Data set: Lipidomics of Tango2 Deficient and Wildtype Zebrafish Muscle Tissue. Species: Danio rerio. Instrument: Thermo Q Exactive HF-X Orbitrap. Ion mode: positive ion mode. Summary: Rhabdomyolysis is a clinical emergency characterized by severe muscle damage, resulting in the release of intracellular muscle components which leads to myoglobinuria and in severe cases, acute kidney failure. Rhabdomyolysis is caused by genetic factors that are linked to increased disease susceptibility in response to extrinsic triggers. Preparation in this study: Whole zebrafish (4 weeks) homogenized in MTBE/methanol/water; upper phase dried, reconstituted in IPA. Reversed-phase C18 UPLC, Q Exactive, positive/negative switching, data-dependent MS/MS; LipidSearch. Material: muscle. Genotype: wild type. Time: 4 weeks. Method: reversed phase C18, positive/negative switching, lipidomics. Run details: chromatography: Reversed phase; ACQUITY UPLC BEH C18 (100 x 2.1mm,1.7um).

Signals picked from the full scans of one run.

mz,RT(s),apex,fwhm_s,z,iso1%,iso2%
1460.0697,547,2.2e6,7,-,-,-
693.4468,547,2.2e6,7,-,-,-
767.4620,547,1.9e6,7,-,-,-
687.5566,547,1.6e6,11,-,-,-
429.0888,547,1.6e6,41,-,-,-
1629.1368,547,1.4e6,9,-,-,-
764.5216,548,1.4e7,9,1,43,-
830.5116,548,1.0e7,7,-,-,-
1523.0910,548,8.5e6,8,-,-,-
1576.0323,548,8.4e6,7,1,119,67
1580.0660,548,8.1e6,5,1,102,-
755.4617,548,4.4e6,7,-,-,-
1519.0571,548,2.8e6,11,-,-,-
826.4795,548,2.7e6,8,1,78,-
679.5132,548,2.3e6,5,-,-,-
773.5536,548,2.1e6,11,-,-,-
1281.3509,548,1.5e6,11,-,-,-
1584.1020,549,1.5e7,15,1,86,-
571.4725,549,5.1e6,8,1,38,-
432.1265,549,1.8e6,11,-,-,-
778.5361,551,3.3e7,9,-,-,-
1624.1381,551,1.1e7,13,1,91,53
1568.0663,551,8.2e6,5,-,-,-
712.4924,551,7.6e6,8,1,40,-
812.5567,551,4.3e6,5,-,-,-
494.5662,551,3.0e6,15,-,-,-
721.5545,551,2.4e6,9,-,-,-
599.5042,552,1.6e7,9,1,48,-
802.5751,552,6.1e6,9,1,41,-
896.5785,552,5.4e6,7,-,-,-
1630.1400,552,4.2e6,17,1,108,-
1554.1145,552,3.4e6,7,-,-,-
881.5156,552,2.8e6,5,-,-,-
294.1148,552,1.5e6,23,-,-,-
1598.1198,553,3.1e7,11,1,82,-
723.5336,553,1.4e7,9,1,57,-
1639.1544,553,1.0e7,15,-,-,-
746.5110,553,5.7e6,17,-,-,-
437.8012,553,5.4e6,7,2,76,-
1604.1304,553,4.9e6,5,1,103,-
